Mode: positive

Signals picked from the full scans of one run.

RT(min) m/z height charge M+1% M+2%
16.50 742.634 6.7e1 - - -
16.50 412.383 5.6e1 - - -
16.50 103.959 4.6e1 - - -
16.50 405.315 4.5e1 - - -
16.51 441.376 1.6e2 - - -
16.51 703.574 1.3e2 - - -
16.51 646.596 1.3e2 - - -
16.51 673.574 1.1e2 - - -
16.51 469.354 6.4e1 - - -
16.51 737.585 6.3e1 - - -
16.51 743.616 4.8e1 - - -
16.51 369.310 4.6e1 - - -
16.51 562.519 1.6e2 - - -
16.51 629.527 1.5e2 - - -
16.51 525.411 1.3e2 - - -
16.51 558.485 1.1e2 - - -
16.51 758.603 9.7e1 - - -
16.51 716.581 7.9e1 - - -
16.51 446.351 6.5e1 - - -
16.51 498.509 4.7e1 - - -
16.52 631.535 1.5e2 - - -
16.52 584.501 1.3e2 - - -
16.52 357.262 1.3e2 - - -
16.52 490.412 1.0e2 - - -
16.52 554.562 9.8e1 - - -
16.52 750.560 8.4e1 - - -
16.52 394.338 6.2e1 - - -
16.52 1059.906 3.7e1 - - -
16.53 749.545 1.6e2 - - -
16.53 508.465 1.5e2 - - -
16.53 628.531 1.5e2 - - -
16.53 705.527 1.5e2 - - -
16.53 452.397 1.1e2 - - -
16.53 419.338 7.0e1 - - -
16.53 759.596 6.7e1 - - -
16.53 748.592 6.4e1 - - -
16.53 368.309 5.8e1 - - -
16.53 353.290 5.0e1 - - -
16.53 981.832 3.3e1 - - -
16.54 625.530 1.5e2 - - -
16.54 672.577 1.3e2 - - -
16.54 544.465 1.2e2 - - -
16.54 539.436 1.1e2 - - -
16.54 687.569 9.4e1 - - -
16.54 497.468 9.3e1 - - -
16.54 728.596 9.1e1 - - -
16.54 426.392 7.4e1 - - -
16.54 772.621 4.4e1 - - -
16.55 655.548 1.3e2 - - -
16.55 411.364 9.4e1 - - -
16.55 502.419 9.1e1 - - -
16.55 721.505 8.3e1 - - -
16.55 997.836 4.3e1 - - -
16.55 284.296 4.1e1 - - -
16.56 396.335 1.5e2 - - -
16.56 706.532 8.1e1 - - -
16.56 415.299 7.7e1 - - -
16.56 407.334 7.2e1 - - -
16.56 704.550 6.6e1 - - -
16.56 666.678 6.4e1 - - -
16.56 741.628 5.4e1 - - -
16.57 448.344 1.5e2 - - -
16.57 496.458 1.3e2 - - -
16.57 466.412 1.2e2 - - -
16.57 367.305 9.2e1 - - -
16.57 393.320 7.8e1 - - -
16.57 397.335 7.7e1 - - -
16.57 431.333 5.9e1 - - -
16.57 352.303 5.2e1 - - -
16.57 876.685 5.0e1 - - -
16.57 473.379 1.3e2 - - -
16.57 699.594 1.1e2 - - -
16.57 539.528 9.7e1 - - -
16.57 514.429 7.9e1 - - -
16.58 538.516 1.6e2 - - -
16.58 597.525 1.5e2 - - -
16.58 670.571 1.5e2 - - -
16.58 598.529 1.4e2 - - -
16.58 654.570 1.3e2 - - -
16.58 478.419 1.1e2 - - -
16.58 683.567 1.1e2 - - -
16.58 669.564 1.0e2 - - -
16.58 411.360 8.6e1 - - -
16.58 273.169 7.8e1 - - -
16.58 146.983 7.2e1 - - -
16.58 354.288 6.3e1 - - -
16.58 498.495 5.8e1 - - -
16.58 402.293 4.9e1 - - -
16.58 395.339 4.6e1 - - -
16.58 458.353 4.4e1 - - -
16.58 1039.892 3.5e1 - - -
16.59 670.562 1.5e2 - - -
16.59 616.488 1.3e2 - - -
16.59 671.561 1.2e2 - - -
16.59 554.550 1.1e2 - - -
16.59 713.587 8.8e1 - - -
16.59 474.384 8.5e1 - - -
16.59 725.613 7.4e1 - - -
16.60 483.440 1.6e2 - - -
16.60 625.539 1.4e2 - - -
16.60 735.466 9.2e1 - - -
16.60 662.511 8.7e1 - - -
16.60 681.550 8.1e1 - - -
16.60 324.326 6.7e1 - - -
16.60 727.617 6.2e1 - - -
16.61 710.614 7.0e1 - - -
16.61 313.232 4.9e1 - - -
16.61 291.256 4.4e1 - - -
16.62 621.544 1.7e2 - - -
16.62 628.531 1.7e2 - - -
16.62 588.518 1.5e2 - - -
16.62 546.470 1.5e2 - - -
16.62 638.593 1.4e2 - - -
16.62 391.296 1.3e2 - - -
16.62 446.340 6.9e1 - - -
16.62 753.649 4.3e1 - - -
16.62 584.505 1.5e2 - - -
16.62 695.577 9.0e1 - - -
16.62 409.350 6.2e1 - - -
16.62 877.691 3.5e1 - - -
16.63 468.408 1.6e2 - - -
16.63 379.302 1.5e2 - - -
16.63 585.488 1.3e2 - - -
16.63 558.471 1.1e2 - - -
16.63 712.614 1.1e2 - - -
16.63 697.584 1.0e2 - - -
16.63 596.614 7.9e1 - - -
16.63 733.588 6.6e1 - - -
16.63 741.630 6.3e1 - - -
16.63 470.455 5.1e1 - - -
16.63 785.636 3.7e1 - - -
16.64 523.485 1.6e2 - - -
16.64 594.582 1.6e2 - - -
16.64 621.554 1.5e2 - - -
16.64 627.529 1.5e2 - - -
16.64 512.415 1.5e2 - - -
16.64 394.343 7.2e1 - - -
16.64 1007.860 4.6e1 - - -
16.65 550.512 1.6e2 - - -
16.65 516.439 9.8e1 - - -
16.65 725.616 8.3e1 - - -
16.65 724.630 7.7e1 - - -
16.65 997.873 3.6e1 - - -
16.66 542.436 1.5e2 - - -
16.66 520.469 1.4e2 - - -
16.66 560.490 1.4e2 - - -
16.66 669.551 1.0e2 - - -
16.66 749.558 8.0e1 - - -
16.66 757.625 4.9e1 - - -
16.66 291.252 4.8e1 - - -
16.66 345.247 4.4e1 - - -
16.66 382.332 3.8e1 - - -
16.67 555.459 1.6e2 - - -
16.67 548.491 1.6e2 - - -
16.67 527.440 1.6e2 - - -
16.67 664.635 1.2e2 - - -
16.67 640.552 1.1e2 - - -
16.67 709.591 7.0e1 - - -
16.67 354.288 6.2e1 - - -
16.67 756.614 4.5e1 - - -
16.68 585.495 1.5e2 - - -
16.68 598.512 1.5e2 - - -
16.68 510.486 1.4e2 - - -
16.68 530.442 1.3e2 - - -
16.68 423.362 1.3e2 - - -
16.68 466.418 1.3e2 - - -
16.68 380.320 7.9e1 - - -
16.68 377.300 7.7e1 - - -
16.68 313.238 5.7e1 - - -
16.68 365.288 5.3e1 - - -
16.68 759.591 4.7e1 - - -
16.68 353.291 4.4e1 - - -
16.68 586.481 1.6e2 - - -
16.68 450.396 1.3e2 - - -
16.68 464.404 1.2e2 - - -
16.68 504.429 1.2e2 - - -
16.68 662.642 1.1e2 - - -
16.68 419.344 9.3e1 - - -
16.68 728.623 8.6e1 - - -
16.68 103.957 4.2e1 - - -
16.69 632.572 1.5e2 - - -
16.69 659.538 1.3e2 - - -
16.69 464.409 1.2e2 - - -
16.69 648.618 1.1e2 - - -
16.69 661.497 1.0e2 - - -
16.69 457.351 1.0e2 - - -
16.69 471.371 9.1e1 - - -
16.69 431.335 5.5e1 - - -
16.69 953.779 4.4e1 - - -
16.69 921.726 4.2e1 - - -
16.70 534.484 1.5e2 - - -
16.70 436.380 1.3e2 - - -
16.70 429.249 1.3e2 - - -
16.70 641.544 1.2e2 - - -
16.70 397.336 8.5e1 - - -
16.70 793.585 5.6e1 - - -
16.70 365.293 3.8e1 - - -
16.71 167.034 1.6e2 - - -
16.71 699.584 1.1e2 - - -
16.71 422.355 9.7e1 - - -
16.71 711.604 9.1e1 - - -
16.71 443.332 8.9e1 - - -
16.71 261.146 8.8e1 - - -
16.71 474.390 7.3e1 - - -
16.71 663.469 6.6e1 - - -
16.71 498.496 5.9e1 - - -
16.71 420.360 4.9e1 - - -
16.72 437.378 1.6e2 - - -
16.72 667.561 1.1e2 - - -
16.72 512.508 8.7e1 - - -
16.72 742.627 7.9e1 - - -
16.72 533.370 7.8e1 - - -
16.72 788.606 7.5e1 - - -
16.72 403.301 7.2e1 - - -
16.72 526.533 6.0e1 - - -
16.72 977.815 3.8e1 - - -
16.73 568.574 1.1e2 - - -
16.73 540.440 9.3e1 - - -
16.73 652.562 9.2e1 - - -
16.73 511.395 8.5e1 - - -
16.73 682.588 8.4e1 - - -
16.73 783.597 8.1e1 - - -
16.73 409.346 5.6e1 - - -
16.73 672.647 5.1e1 - - -
16.73 363.286 4.3e1 - - -
16.73 383.328 3.7e1 - - -
16.73 537.501 1.6e2 - - -
16.73 611.522 1.5e2 - - -
16.73 684.579 1.3e2 - - -
16.73 653.553 1.2e2 - - -
16.73 407.337 6.5e1 - - -
16.73 336.291 3.9e1 - - -
16.74 602.530 1.6e2 - - -
16.74 634.607 1.3e2 - - -
16.74 669.561 9.5e1 - - -
16.74 511.490 8.2e1 - - -
16.74 729.585 7.4e1 - - -
16.74 429.323 6.9e1 - - -
16.74 355.298 6.2e1 - - -
16.74 674.654 6.0e1 - - -
16.75 598.522 1.5e2 - - -
16.75 512.419 1.4e2 - - -
16.75 102.087 9.3e1 - - -
16.75 694.582 7.3e1 - - -
16.75 666.674 6.0e1 - - -
16.75 733.593 5.8e1 - - -
16.75 426.385 5.5e1 - - -
16.76 545.473 1.6e2 - - -
16.76 565.459 1.1e2 - - -
16.76 558.484 1.1e2 - - -
16.76 670.582 1.1e2 - - -
16.76 544.458 1.1e2 - - -
16.76 622.528 7.8e1 - - -
16.76 621.611 6.4e1 - - -
16.76 723.612 5.8e1 - - -
16.76 706.541 5.6e1 - - -
16.76 925.280 4.8e1 - - -
16.76 291.253 4.3e1 - - -
16.76 870.710 3.4e1 - - -
16.77 623.567 1.6e2 - - -
16.77 451.396 1.6e2 - - -
16.77 646.593 1.5e2 - - -
16.77 149.025 1.5e2 - - -
16.77 626.551 1.4e2 - - -
16.77 616.480 1.3e2 - - -
16.77 627.532 1.3e2 - - -
16.77 701.587 1.2e2 - - -
16.77 540.449 1.1e2 - - -
16.77 368.305 5.2e1 - - -
16.77 472.376 4.8e1 - - -
16.78 520.463 1.3e2 - - -
16.78 584.505 1.2e2 - - -
16.78 450.391 1.0e2 - - -
16.78 650.645 9.8e1 - - -
16.78 516.427 9.7e1 - - -
16.78 417.309 7.1e1 - - -
16.78 420.353 4.4e1 - - -
16.79 657.556 1.2e2 - - -
16.79 497.472 8.7e1 - - -
16.79 422.361 8.3e1 - - -
16.79 705.546 8.3e1 - - -
16.79 717.575 6.4e1 - - -
16.79 756.629 5.1e1 - - -
16.79 760.565 5.0e1 - - -
16.79 924.277 5.0e1 - - -
16.79 698.601 1.2e2 - - -
16.79 367.310 8.2e1 - - -
16.79 716.570 7.6e1 - - -
16.79 408.359 6.9e1 - - -
16.79 417.319 5.8e1 - - -
16.80 487.392 1.6e2 - - -
16.80 424.364 1.2e2 - - -
16.80 714.605 1.1e2 1 59 -
16.80 488.397 9.4e1 - - -
16.80 433.352 8.6e1 - - -
16.80 407.330 6.7e1 - - -
16.80 431.329 5.2e1 - - -
16.80 1024.876 3.6e1 - - -
16.80 412.374 3.5e1 - - -
16.81 393.310 1.3e2 - - -
16.81 739.617 6.4e1 - - -
16.81 749.559 5.9e1 - - -
16.81 427.394 5.4e1 - - -
16.81 772.611 5.0e1 - - -
16.82 496.449 1.4e2 - - -
16.82 642.556 1.4e2 - - -
16.82 144.985 8.6e1 - - -
16.82 663.627 7.6e1 - - -
16.82 743.592 6.2e1 - - -
16.82 402.297 5.6e1 - - -
16.82 523.400 5.3e1 - - -
16.83 556.465 1.6e2 - - -
16.83 512.415 1.5e2 - - -
16.83 357.262 1.4e2 - - -
16.83 670.572 1.2e2 - - -
16.83 697.584 9.4e1 - - -
16.83 498.495 6.7e1 - - -
16.84 568.478 1.6e2 - - -
16.84 655.548 1.3e2 - - -
16.84 654.573 1.1e2 - - -
16.84 448.374 8.2e1 - - -
16.84 709.591 7.8e1 - - -
16.84 755.634 7.4e1 - - -
16.84 533.371 6.3e1 - - -
16.84 750.580 6.2e1 - - -
16.84 891.707 4.2e1 - - -
16.84 538.516 1.5e2 - - -
16.84 657.542 1.3e2 - - -
16.84 639.544 1.2e2 - - -
16.84 728.612 1.1e2 - - -
16.84 355.291 5.0e1 - - -
16.84 702.692 4.6e1 - - -
16.84 773.608 4.6e1 - - -
16.85 703.580 1.4e2 - - -
16.85 683.574 1.0e2 - - -
16.85 728.586 1.0e2 - - -
16.85 419.336 7.6e1 - - -
16.85 881.681 4.6e1 - - -
16.86 597.507 1.6e2 - - -
16.86 541.449 1.6e2 - - -
16.86 459.357 1.5e2 - - -
16.86 518.450 1.3e2 - - -
16.86 450.397 1.0e2 - - -
16.86 695.586 9.1e1 - - -
16.86 742.611 8.2e1 - - -
16.86 723.605 6.4e1 - - -
16.87 627.523 1.5e2 - - -
16.87 623.544 1.5e2 - - -
16.87 490.418 1.2e2 - - -
16.87 553.545 1.1e2 - - -
16.87 697.596 1.1e2 - - -
16.87 421.355 8.2e1 - - -
16.87 349.292 5.0e1 - - -
16.88 599.503 1.6e2 - - -
16.88 498.403 1.6e2 - - -
16.88 642.549 1.3e2 - - -
16.88 676.626 1.2e2 - - -
16.88 502.412 1.1e2 - - -
16.88 335.278 1.1e2 - - -
16.88 669.570 1.0e2 - - -
16.88 483.454 9.9e1 - - -
16.88 486.400 8.1e1 - - -
16.88 460.368 7.6e1 - - -
16.88 395.335 6.5e1 - - -
16.88 788.627 5.7e1 - - -
16.88 336.296 4.7e1 - - -
16.88 291.251 4.4e1 - - -
16.89 672.568 1.6e2 - - -
16.89 626.540 1.5e2 - - -
16.89 652.599 1.3e2 - - -
16.89 662.623 1.3e2 - - -
16.89 682.590 1.1e2 - - -
16.89 995.826 4.3e1 - - -
16.90 698.588 1.2e2 - - -
16.90 415.301 1.2e2 - - -
16.90 558.474 1.2e2 - - -
16.90 664.642 1.1e2 - - -
16.90 457.354 9.6e1 - - -
16.90 729.590 7.8e1 - - -
16.90 727.627 7.0e1 - - -
16.90 692.702 6.1e1 - - -
16.90 757.617 5.2e1 - - -
16.90 660.577 1.6e2 - - -
16.90 560.492 1.5e2 - - -
16.90 688.598 1.4e2 - - -
16.90 702.558 1.4e2 - - -
16.90 512.410 1.3e2 - - -
16.90 671.571 1.1e2 - - -
16.90 699.598 1.1e2 - - -
16.90 476.403 1.0e2 - - -
16.90 511.400 8.0e1 - - -
16.90 448.371 7.9e1 - - -
16.90 790.595 7.4e1 - - -
16.90 408.356 7.0e1 - - -
16.90 791.614 5.2e1 - - -
16.90 1009.870 4.8e1 - - -
16.90 484.483 4.7e1 - - -
16.90 890.694 4.2e1 - - -
16.90 815.654 3.6e1 - - -
16.91 556.458 1.7e2 - - -
